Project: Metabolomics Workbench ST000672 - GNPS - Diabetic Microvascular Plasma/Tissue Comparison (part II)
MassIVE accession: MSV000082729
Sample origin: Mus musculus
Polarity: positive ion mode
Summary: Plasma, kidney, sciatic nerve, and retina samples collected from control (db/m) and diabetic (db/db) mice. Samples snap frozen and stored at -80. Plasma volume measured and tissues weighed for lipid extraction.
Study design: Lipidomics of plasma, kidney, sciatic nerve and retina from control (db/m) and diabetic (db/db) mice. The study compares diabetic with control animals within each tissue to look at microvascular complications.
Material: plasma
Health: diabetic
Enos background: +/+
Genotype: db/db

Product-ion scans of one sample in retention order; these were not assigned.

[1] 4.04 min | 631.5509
(102.128, 9) (345.210, 4) (532.440, 7) (631.552, 100)

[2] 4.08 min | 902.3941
(649.209, 5) (689.241, 5) (767.287, 13) (807.318, 11) (885.364, 100) (886.366, 13) (902.392, 12)

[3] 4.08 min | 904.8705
(767.288, 5) (769.297, 7) (809.329, 6) (885.367, 54) (886.368, 20) (887.371, 98) (888.376, 100) (904.865, 11)

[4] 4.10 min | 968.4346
(84.082, 12) (637.218, 4) (807.323, 4) (869.382, 19) (885.351, 19) (885.392, 31) (907.325, 44) (907.357, 36) (908.292, 5) (908.347, 70) (908.396, 24) (909.346, 19) (927.406, 61) (938.337, 48) (938.375, 10) (946.334, 19) (968.421, 100)

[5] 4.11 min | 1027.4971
(143.118, 10) (143.155, 87) (907.337, 4) (907.356, 10) (967.308, 11) (967.366, 42) (967.547, 4) (986.296, 5) (1027.504, 100)

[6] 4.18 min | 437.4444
(88.113, 27) (100.111, 10) (149.024, 83) (150.027, 46) (167.034, 27) (241.126, 5) (256.963, 7) (262.158, 7) (279.160, 6) (279.214, 5) (280.160, 12) (336.189, 4) (338.341, 9) (350.171, 5) (350.345, 10) (377.186, 9) (377.265, 8) (377.322, 10) (377.359, 6) (377.382, 6) (391.281, 16) (392.287, 100) (396.297, 5) (419.383, 14)

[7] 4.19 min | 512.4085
(88.113, 34) (245.152, 6) (285.186, 7) (313.178, 8) (327.200, 8) (341.247, 12) (351.256, 4) (369.242, 33) (425.306, 86) (512.410, 100)

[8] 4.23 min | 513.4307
(88.113, 35) (89.117, 7) (245.156, 4) (246.159, 4) (285.187, 6) (286.191, 5) (313.180, 7) (314.182, 5) (328.204, 7) (341.250, 5) (342.249, 15) (369.246, 16) (370.243, 32) (425.306, 21) (426.309, 100)

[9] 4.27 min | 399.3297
(57.072, 5) (83.093, 8) (88.114, 24) (101.100, 16) (102.127, 5) (180.978, 12) (199.074, 74) (211.143, 5) (219.028, 6) (243.100, 10) (256.966, 41) (276.958, 4) (279.054, 8) (279.097, 6) (286.165, 5) (299.165, 81) (303.056, 5) (312.228, 5) (320.209, 5) (338.966, 100) (338.997, 11) (381.301, 18) (381.337, 11) (382.158, 5) (382.342, 9) (382.369, 18)

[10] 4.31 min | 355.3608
(303.306, 6) (321.314, 11) (338.342, 100) (355.360, 10)

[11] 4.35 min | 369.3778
(324.325, 100) (352.325, 19)

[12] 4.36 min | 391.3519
(149.023, 100) (167.034, 12) (279.159, 7)

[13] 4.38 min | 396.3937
(59.063, 100) (88.112, 5) (284.164, 5) (295.187, 6) (338.335, 11) (338.367, 4) (351.341, 4) (379.312, 9) (379.365, 5) (396.395, 86)

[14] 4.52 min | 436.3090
(98.977, 5) (149.023, 63) (167.030, 8) (279.154, 12) (289.981, 5) (312.957, 5) (353.180, 6) (359.010, 4) (374.275, 12) (376.289, 100) (391.285, 57) (394.306, 5) (419.322, 17)

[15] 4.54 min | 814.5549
(184.073, 19) (726.477, 3) (778.541, 2) (779.542, 1) (780.552, 14) (796.545, 27) (814.553, 100)

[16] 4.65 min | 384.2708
(57.075, 4) (88.113, 28) (102.128, 5) (107.051, 5) (121.064, 6) (121.103, 5) (133.091, 5) (175.918, 12) (183.110, 7) (183.143, 6) (193.085, 14) (217.961, 12) (227.125, 5) (233.191, 5) (241.211, 5) (255.120, 27) (269.244, 17) (279.978, 6) (283.258, 8) (288.935, 24) (297.187, 14) (297.237, 5) (297.288, 5) (311.288, 5) (318.981, 7) (323.986, 10) (324.248, 6) (349.268, 7) (349.349, 12) (366.345, 12) (367.213, 5) (367.252, 10) (367.281, 12) (367.321, 7) (367.356, 98) (384.276, 100)

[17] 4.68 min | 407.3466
(109.099, 2) (199.009, 2) (241.053, 2) (259.014, 2) (320.209, 12) (389.240, 12) (407.350, 100)

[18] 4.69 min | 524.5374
(58.069, 5) (86.098, 7) (88.113, 36) (104.108, 17) (116.109, 6) (124.999, 4) (132.141, 10) (133.143, 5) (184.074, 100) (258.114, 5) (283.175, 5) (441.308, 4) (442.300, 5) (447.278, 4) (447.390, 5) (489.386, 10) (489.419, 6) (506.361, 50) (507.227, 5) (507.468, 13) (524.544, 40)

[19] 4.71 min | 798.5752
(149.024, 19) (167.035, 8) (184.074, 28) (279.160, 8) (391.285, 100) (780.552, 61)

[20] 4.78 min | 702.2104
(184.069, 4) (184.088, 2) (207.036, 4) (223.062, 11) (266.997, 11) (281.053, 14) (297.079, 5) (315.090, 2) (341.017, 22) (355.068, 47) (355.101, 3) (371.100, 49) (429.088, 36) (445.119, 39) (463.130, 4) (519.162, 5) (651.124, 3) (667.168, 5) (667.188, 11) (685.182, 4) (702.210, 100)

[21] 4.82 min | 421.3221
(57.070, 4) (59.062, 6) (71.084, 3) (86.103, 2) (127.151, 5) (143.157, 5) (149.025, 17) (150.026, 3) (151.031, 5) (154.931, 7) (198.957, 8) (198.975, 3) (214.948, 8) (256.933, 4) (256.965, 3) (256.997, 38) (282.010, 6) (293.161, 3) (295.176, 5) (298.000, 6) (300.989, 12) (301.038, 3) (321.138, 7) (326.036, 13) (326.049, 6) (338.217, 3) (338.969, 4) (361.003, 9) (361.033, 5) (361.054, 6) (386.354, 4) (404.125, 3) (404.145, 3) (404.155, 6) (404.355, 3) (421.326, 100)

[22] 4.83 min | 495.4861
(59.064, 7) (102.126, 9) (301.135, 4) (413.267, 100) (419.349, 8) (435.331, 4) (478.342, 5) (495.489, 27)

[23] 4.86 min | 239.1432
(59.051, 11) (77.038, 12) (84.082, 4) (95.025, 18) (105.035, 59) (110.027, 32) (127.048, 32) (152.068, 35) (154.085, 29) (155.046, 35) (155.081, 17) (163.075, 100) (170.082, 96) (180.978, 13) (197.089, 74) (197.108, 46) (197.149, 20)

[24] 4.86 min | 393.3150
(71.087, 5) (121.029, 4) (149.024, 100) (150.026, 100) (151.028, 71) (167.032, 9) (168.036, 10) (169.034, 10) (263.155, 6) (272.939, 8) (280.161, 5) (376.252, 12)

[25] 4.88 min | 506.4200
(88.114, 88) (312.980, 4) (326.964, 12) (433.386, 11) (488.379, 6) (506.419, 100)

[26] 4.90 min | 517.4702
(59.064, 1) (88.118, 1) (123.118, 4) (323.217, 1) (378.341, 4) (413.256, 1) (431.302, 3) (434.210, 1) (444.382, 14) (457.274, 1) (482.356, 1) (485.714, 1) (499.369, 1) (500.363, 2) (517.466, 100)

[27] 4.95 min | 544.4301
(88.113, 67) (135.071, 6) (154.122, 6) (167.995, 20) (169.117, 7) (184.078, 7) (198.973, 10) (227.084, 22) (479.289, 4) (509.333, 37) (526.436, 12) (526.489, 8) (544.436, 100)

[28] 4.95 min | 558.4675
(88.111, 83) (102.133, 12) (168.066, 31) (438.274, 99) (444.957, 100)

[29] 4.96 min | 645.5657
(88.112, 9) (413.269, 3) (460.261, 2) (460.285, 6) (645.562, 100)

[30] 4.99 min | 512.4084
(88.113, 8) (89.061, 3) (125.059, 2) (133.085, 6) (141.055, 2) (177.111, 3) (327.202, 25) (335.329, 3) (371.326, 2) (373.349, 2) (375.327, 7) (379.359, 4) (389.349, 1) (391.356, 4) (399.324, 1) (407.352, 11) (409.329, 2) (417.333, 5) (421.365, 2) (421.385, 1) (435.347, 15) (449.354, 3) (449.369, 2) (452.332, 2) (452.346, 1) (459.454, 1) (477.338, 2) (477.374, 2) (495.380, 11) (495.447, 1) (512.411, 100)

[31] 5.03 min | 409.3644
(71.084, 5) (149.022, 100) (150.026, 43) (167.033, 13) (168.036, 5) (280.166, 9) (391.353, 10) (392.288, 69) (409.364, 28)

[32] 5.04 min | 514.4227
(88.113, 82) (100.119, 12) (133.085, 9) (413.267, 100) (437.348, 8) (441.230, 25)

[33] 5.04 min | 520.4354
(88.112, 60) (102.130, 5) (184.073, 11) (371.084, 4) (503.309, 5) (520.437, 100)

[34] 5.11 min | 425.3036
(57.073, 5) (59.061, 1) (69.073, 1) (88.110, 2) (123.119, 3) (137.096, 1) (172.978, 2) (191.140, 4) (229.118, 1) (239.164, 8) (240.158, 6) (244.907, 1) (244.920, 1) (255.133, 2) (257.122, 9) (313.174, 10) (313.191, 10) (351.234, 3) (365.270, 12) (365.280, 13) (369.233, 21) (369.248, 18) (408.360, 6) (425.300, 100)

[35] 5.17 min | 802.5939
(184.072, 28) (784.583, 100) (802.585, 88)

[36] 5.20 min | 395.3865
(59.062, 2) (71.087, 5) (83.094, 8) (84.088, 5) (88.114, 5) (89.117, 5) (102.131, 3) (109.104, 9) (111.109, 18) (150.030, 11) (151.032, 32) (152.031, 11) (191.177, 16) (274.938, 5) (312.205, 5) (336.154, 5) (350.340, 27) (353.204, 5) (377.369, 11) (378.295, 6) (395.390, 100)

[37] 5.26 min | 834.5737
(81.069, 1) (184.073, 7) (311.232, 1) (313.274, 11) (369.362, 1) (385.270, 1) (391.292, 1) (623.486, 3) (625.517, 2) (641.511, 5) (649.516, 21) (664.452, 1) (723.556, 1) (774.470, 3) (775.540, 1) (776.533, 2) (776.575, 1) (788.568, 2) (816.537, 3) (831.886, 2) (834.582, 100)

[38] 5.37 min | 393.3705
(71.086, 7) (122.031, 5) (149.023, 85) (150.027, 100) (151.028, 54) (167.029, 5) (167.039, 7) (168.037, 12) (169.039, 16) (280.158, 8) (281.164, 16) (376.262, 5) (393.375, 22)

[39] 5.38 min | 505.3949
(59.063, 100) (149.023, 22) (167.065, 31) (167.092, 8) (209.085, 9) (427.365, 13) (432.375, 13) (445.360, 58)

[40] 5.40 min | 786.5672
(184.073, 100) (310.310, 10) (311.313, 13) (313.275, 8) (337.268, 5) (575.503, 20) (593.507, 9) (601.492, 7) (601.522, 12) (645.481, 86) (728.543, 5) (769.564, 17) (784.047, 8)
